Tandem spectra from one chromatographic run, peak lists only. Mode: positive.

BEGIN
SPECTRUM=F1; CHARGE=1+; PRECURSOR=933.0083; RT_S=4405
#m/z (Th),Int.
916.053,100
915.071,50
898.087,55
897.150,4
880.145,12
872.529,4
687.820,14
661.877,8
659.788,18
633.686,32
631.750,12
605.655,38
603.584,8
577.640,23
END

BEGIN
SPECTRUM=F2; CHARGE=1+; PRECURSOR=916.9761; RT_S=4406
#m/z (Th),Int.
900.075,29
899.048,21
882.084,100
881.160,6
864.093,10
843.069,5
END

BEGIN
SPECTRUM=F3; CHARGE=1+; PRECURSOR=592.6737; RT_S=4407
#m/z (Th),Int.
592.899,100
592.231,14
END

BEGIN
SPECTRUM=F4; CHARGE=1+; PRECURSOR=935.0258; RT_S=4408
#m/z (Th),Int.
918.097,9
917.129,100
900.099,11
899.184,9
663.726,3
661.827,6
635.680,4
633.773,3
605.693,4
END

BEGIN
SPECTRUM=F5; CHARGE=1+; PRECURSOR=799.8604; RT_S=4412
#m/z (Th),Int.
782.914,11
781.949,100
743.958,9
729.983,10
715.944,9
673.949,8
631.886,10
603.821,8
589.809,8
561.700,12
547.738,11
519.713,10
491.556,8
475.577,17
END

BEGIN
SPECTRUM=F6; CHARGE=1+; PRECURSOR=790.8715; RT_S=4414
#m/z (Th),Int.
773.965,100
772.948,48
744.887,3
649.766,5
605.712,22
592.802,14
535.809,3
534.801,8
END

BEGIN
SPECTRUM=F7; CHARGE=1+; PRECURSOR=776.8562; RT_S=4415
#m/z (Th),Int.
776.860,72
758.844,13
356.387,8
328.355,3
300.325,100
296.330,29
282.314,12
272.294,51
268.299,16
254.283,6
216.232,5
184.073,12
97.101,4
END

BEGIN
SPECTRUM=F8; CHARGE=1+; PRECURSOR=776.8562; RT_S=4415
#m/z (Th),Int.
759.955,100
758.992,29
392.460,3
300.363,18
272.321,8
END

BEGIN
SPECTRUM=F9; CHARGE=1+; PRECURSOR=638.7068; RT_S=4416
#m/z (Th),Int.
620.971,9
619.954,100
END

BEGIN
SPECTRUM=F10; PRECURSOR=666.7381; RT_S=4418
#m/z (Th),Int.
648.948,5
648.058,100
END

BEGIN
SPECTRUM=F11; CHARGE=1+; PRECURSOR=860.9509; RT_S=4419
#m/z (Th),Int.
844.066,100
843.229,43
842.336,8
650.925,4
END

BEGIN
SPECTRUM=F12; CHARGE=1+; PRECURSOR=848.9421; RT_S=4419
#m/z (Th),Int.
848.941,100
847.397,1
847.320,1
830.933,4
829.928,7
595.657,1
592.666,4
591.662,9
590.659,3
536.603,2
535.599,5
534.596,2
END

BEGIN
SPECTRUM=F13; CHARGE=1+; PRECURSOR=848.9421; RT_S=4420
#m/z (Th),Int.
831.357,5
830.343,100
591.972,38
590.978,17
535.897,17
534.895,9
END

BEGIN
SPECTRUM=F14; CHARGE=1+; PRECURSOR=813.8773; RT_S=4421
#m/z (Th),Int.
795.993,100
757.951,12
743.952,11
730.043,11
716.012,11
701.954,10
687.920,9
673.923,10
603.707,11
589.734,8
575.722,10
519.661,9
505.706,9
184.026,16
END

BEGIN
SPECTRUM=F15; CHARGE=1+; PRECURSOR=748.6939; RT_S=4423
#m/z (Th),Int.
385.271,5
300.323,4
184.072,100
111.117,3
END

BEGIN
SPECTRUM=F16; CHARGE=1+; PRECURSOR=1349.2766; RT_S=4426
#m/z (Th),Int.
1332.396,25
1331.496,100
1313.505,14
1289.341,22
765.915,21
742.746,10
740.772,10
738.789,16
737.828,22
736.792,26
722.873,46
722.038,10
712.781,9
695.678,10
END

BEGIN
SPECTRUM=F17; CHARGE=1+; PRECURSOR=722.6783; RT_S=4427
#m/z (Th),Int.
706.640,10
705.709,60
704.995,43
704.057,10
687.766,6
663.553,5
662.234,5
634.983,5
632.856,43
604.876,4
596.554,4
576.812,23
369.396,100
364.320,4
END

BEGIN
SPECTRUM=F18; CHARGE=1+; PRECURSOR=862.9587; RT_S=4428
#m/z (Th),Int.
846.013,100
844.993,34
843.943,8
589.805,3
563.738,3
END

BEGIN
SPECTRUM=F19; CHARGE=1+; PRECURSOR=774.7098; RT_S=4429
#m/z (Th),Int.
774.713,4
670.750,3
536.570,7
508.550,4
492.546,11
469.346,3
435.469,5
394.824,3
391.853,3
186.191,4
184.072,100
123.118,4
109.101,8
97.101,4
END

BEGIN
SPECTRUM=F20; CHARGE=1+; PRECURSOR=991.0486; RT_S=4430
#m/z (Th),Int.
972.982,77
823.626,40
801.517,35
717.670,76
691.655,90
689.641,100
579.525,68
577.518,76
548.249,37
481.254,45
115.075,87
109.101,61
106.895,43
95.086,51
END

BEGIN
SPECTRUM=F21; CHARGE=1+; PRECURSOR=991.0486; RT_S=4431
#m/z (Th),Int.
974.045,21
973.096,15
719.881,6
717.777,60
691.769,69
689.768,100
663.757,9
661.772,6
635.804,5
607.709,8
605.697,45
579.646,58
577.602,46
551.608,5
END

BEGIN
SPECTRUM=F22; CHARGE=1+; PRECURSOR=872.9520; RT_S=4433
#m/z (Th),Int.
856.021,100
855.047,76
845.143,6
838.107,32
837.079,8
817.053,7
815.077,7
812.960,7
789.026,5
774.959,14
616.815,6
588.796,9
575.667,7
184.066,7
END

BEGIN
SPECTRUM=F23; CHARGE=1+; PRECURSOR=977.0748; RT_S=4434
#m/z (Th),Int.
960.119,8
959.236,100
958.490,8
942.168,11
941.271,9
705.832,7
703.833,6
691.851,3
677.766,7
675.748,3
577.626,5
563.685,4
END

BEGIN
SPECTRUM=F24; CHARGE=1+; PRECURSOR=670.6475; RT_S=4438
#m/z (Th),Int.
661.682,5
653.563,51
652.609,81
635.126,8
612.550,8
610.603,10
554.641,7
553.824,100
552.718,21
525.858,6
483.518,8
482.553,7
414.481,9
283.307,6
END

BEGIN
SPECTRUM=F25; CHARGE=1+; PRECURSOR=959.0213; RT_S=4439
#m/z (Th),Int.
942.157,33
941.195,15
940.214,3
924.922,3
924.147,100
923.219,5
906.128,13
659.807,3
END

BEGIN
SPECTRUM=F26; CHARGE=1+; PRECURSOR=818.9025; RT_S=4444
#m/z (Th),Int.
802.019,100
800.981,35
562.809,4
356.431,5
END

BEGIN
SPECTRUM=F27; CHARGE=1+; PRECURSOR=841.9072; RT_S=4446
#m/z (Th),Int.
824.931,9
823.983,100
815.208,9
772.072,10
757.942,9
729.956,9
715.982,11
687.839,9
673.815,8
659.887,8
645.843,8
631.848,9
603.638,9
517.650,8
END

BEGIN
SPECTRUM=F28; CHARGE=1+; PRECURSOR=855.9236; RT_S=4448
#m/z (Th),Int.
838.769,11
838.007,100
799.997,12
785.996,11
771.966,13
758.085,14
729.989,11
715.969,10
673.850,10
645.900,10
631.911,10
575.689,11
561.727,10
547.738,11
END

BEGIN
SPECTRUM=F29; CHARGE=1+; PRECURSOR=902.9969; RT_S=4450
#m/z (Th),Int.
886.077,100
885.380,38
884.320,13
868.015,5
650.817,6
603.632,16
601.657,3
END

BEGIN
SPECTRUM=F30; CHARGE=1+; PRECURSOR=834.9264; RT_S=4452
#m/z (Th),Int.
816.933,6
737.770,5
736.764,14
695.826,4
535.566,4
356.386,8
355.719,4
338.377,4
268.300,8
184.073,100
125.000,7
111.116,4
106.896,4
95.085,6
END

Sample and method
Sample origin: Homo sapiens
Acquired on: LTQ Orbitrap Velos
This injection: material: primary lung fibroblasts; treatment: mock infection (control); method: lipidomics LC-MS/MS, HSST3 column, positive mode; time: 12 h
Study: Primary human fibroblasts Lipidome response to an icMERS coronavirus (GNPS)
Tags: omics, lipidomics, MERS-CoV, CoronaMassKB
